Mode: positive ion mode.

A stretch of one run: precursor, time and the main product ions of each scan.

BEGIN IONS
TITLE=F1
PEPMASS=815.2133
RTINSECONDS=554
147.0654 18
149.0448 23
207.0329 8
221.0848 31
222.0868 8
225.0440 14
239.0950 31
267.0006 10
281.0522 37
282.0537 11
285.0113 24
299.0612 45
300.0630 15
341.0208 18
344.9770 8
355.0698 100
356.0716 34
357.0667 18
359.0288 18
400.9814 11
415.0360 18
735.5264 9
END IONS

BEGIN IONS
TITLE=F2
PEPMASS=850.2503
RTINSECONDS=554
149.0450 7
223.0622 26
266.9986 8
281.0534 25
285.0107 17
297.0827 14
299.0634 33
300.0628 7
341.0165 28
355.0704 100
356.0694 39
357.0672 19
359.0289 33
360.0279 11
371.1010 36
372.0989 18
373.1022 10
429.0886 33
430.0861 14
431.0886 8
445.1179 16
503.1064 9
END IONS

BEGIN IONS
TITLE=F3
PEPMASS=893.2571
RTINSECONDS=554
149.0449 8
221.0847 11
223.0650 11
225.0464 7
239.0946 7
267.0003 9
281.0506 18
285.0099 12
299.0630 16
341.0164 12
355.0691 100
356.0700 34
357.0688 20
359.0267 24
360.0295 7
371.1006 23
415.0327 15
429.0919 25
430.0876 12
431.0870 6
445.1176 7
503.1096 7
END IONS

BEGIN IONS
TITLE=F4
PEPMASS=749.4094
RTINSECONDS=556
117.0874 3
135.1162 4
149.1331 5
151.0768 4
161.1313 4
165.0930 6
179.1055 3
189.0901 7
201.1561 3
203.1069 4
587.5328 3
746.6123 3
747.5974 30
749.4075 100
END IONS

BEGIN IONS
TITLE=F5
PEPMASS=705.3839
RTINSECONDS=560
121.1034 2
123.0824 1
123.1184 1
149.1297 1
151.0759 1
165.0916 2
166.0983 1
167.0697 2
168.0707 1
205.1203 1
207.1036 1
231.1359 1
285.1861 1
333.2113 1
355.0656 1
585.4337 5
702.5566 2
703.3586 1
703.4517 1
703.5789 3
705.3845 100
END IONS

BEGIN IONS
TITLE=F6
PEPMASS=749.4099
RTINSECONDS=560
109.1009 1
216.1796 2
317.2080 4
747.5933 4
749.4085 100
END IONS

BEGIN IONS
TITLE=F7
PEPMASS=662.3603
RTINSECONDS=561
123.0417 11
336.2094 28
337.2144 13
369.3459 10
439.2019 54
440.2085 10
441.2027 12
495.2649 100
496.2761 27
541.4139 12
551.3265 67
607.3886 32
659.5302 17
660.5342 14
662.3622 89
END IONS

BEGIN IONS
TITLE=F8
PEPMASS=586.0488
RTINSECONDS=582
281.2604 5
351.9588 5
393.9775 6
455.9931 10
475.9966 11
494.0055 5
495.9931 5
558.0171 100
559.0222 13
586.0490 44
END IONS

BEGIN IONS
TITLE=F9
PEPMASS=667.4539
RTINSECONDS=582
165.0887 4
282.2779 5
285.0071 3
341.0172 3
430.0968 3
496.2623 5
621.4086 3
664.4305 3
667.4526 100
END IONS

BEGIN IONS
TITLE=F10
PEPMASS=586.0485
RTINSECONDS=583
109.1018 4
393.9660 7
455.9928 8
475.9992 12
476.9899 5
558.0176 100
559.0262 14
586.0431 37
END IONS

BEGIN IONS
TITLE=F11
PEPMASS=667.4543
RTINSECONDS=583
282.2776 4
311.2972 13
496.2702 8
552.3357 7
665.4327 4
667.4554 100
END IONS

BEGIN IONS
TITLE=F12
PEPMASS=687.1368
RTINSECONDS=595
684.6274 3
685.4351 9
687.1345 100
END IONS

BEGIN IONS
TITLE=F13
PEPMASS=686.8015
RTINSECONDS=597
282.2778 3
295.1542 2
300.2921 2
351.2256 2
467.3161 3
621.4085 2
666.6337 2
683.4354 2
686.8007 100
END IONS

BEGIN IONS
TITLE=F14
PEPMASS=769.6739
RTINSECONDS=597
164.9841 15
165.0889 7
179.0010 50
179.9995 11
180.9942 6
194.9963 20
196.9773 7
197.0104 11
199.0059 5
210.9910 10
213.0067 15
215.9809 6
228.9956 7
249.0781 11
263.0952 6
281.1039 5
464.2791 6
465.2995 5
488.2807 10
769.6711 100
END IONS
